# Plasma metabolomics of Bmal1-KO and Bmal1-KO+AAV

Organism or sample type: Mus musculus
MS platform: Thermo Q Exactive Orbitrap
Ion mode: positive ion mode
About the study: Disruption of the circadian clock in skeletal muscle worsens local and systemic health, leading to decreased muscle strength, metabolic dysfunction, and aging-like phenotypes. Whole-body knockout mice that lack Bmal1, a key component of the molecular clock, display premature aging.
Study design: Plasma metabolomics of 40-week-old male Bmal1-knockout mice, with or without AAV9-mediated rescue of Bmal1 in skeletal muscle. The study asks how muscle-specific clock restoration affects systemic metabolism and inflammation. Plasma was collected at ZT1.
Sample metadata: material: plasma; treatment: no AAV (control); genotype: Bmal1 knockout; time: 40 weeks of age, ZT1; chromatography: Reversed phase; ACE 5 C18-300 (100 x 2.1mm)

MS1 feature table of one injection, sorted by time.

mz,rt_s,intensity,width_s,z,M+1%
142.038,136,1.1e5,2,-,-
366.060,136,4.5e5,3,-,-
110.528,136,2.5e5,4,-,-
125.045,136,1.7e5,4,-,-
249.081,136,1.6e5,3,-,-
369.068,136,1.4e5,3,1,28
265.021,136,1.2e5,4,-,-
357.065,136,1.1e5,3,1,23
124.028,137,6.4e5,3,-,-
133.535,137,2.5e5,3,-,-
167.046,137,2.0e5,3,2,15
160.044,137,1.1e5,3,-,-
99.021,137,2.3e5,4,-,-
143.001,137,1.7e5,4,-,-
164.992,137,1.1e5,4,-,-
244.997,137,2.0e5,6,-,-
212.067,137,1.4e5,3,2,20
134.027,137,7.9e5,3,1,11
184.027,137,1.1e5,5,-,-
182.030,137,6.3e5,3,-,-
203.971,138,3.7e5,5,-,-
173.029,138,3.4e5,6,1,15
257.146,138,2.1e5,10,-,-
136.021,138,1.1e5,67,-,-
70.013,139,2.0e5,2,-,-
219.133,139,1.6e5,2,-,-
329.141,139,1.2e5,2,-,-
176.065,139,6.9e5,4,-,-
279.158,139,1.3e5,68,-,-
135.080,139,1.1e5,20,-,-
81.070,139,1.1e5,49,-,-
83.061,139,2.3e5,6,-,-
75.032,139,1.2e5,2,-,-
216.054,139,1.2e5,3,-,-
368.160,140,1.5e5,3,-,-
170.058,140,1.6e5,3,-,-
432.236,140,1.5e5,2,-,-
87.094,140,2.8e5,4,-,-
285.178,140,2.2e5,3,-,-
263.196,140,1.8e5,3,-,-
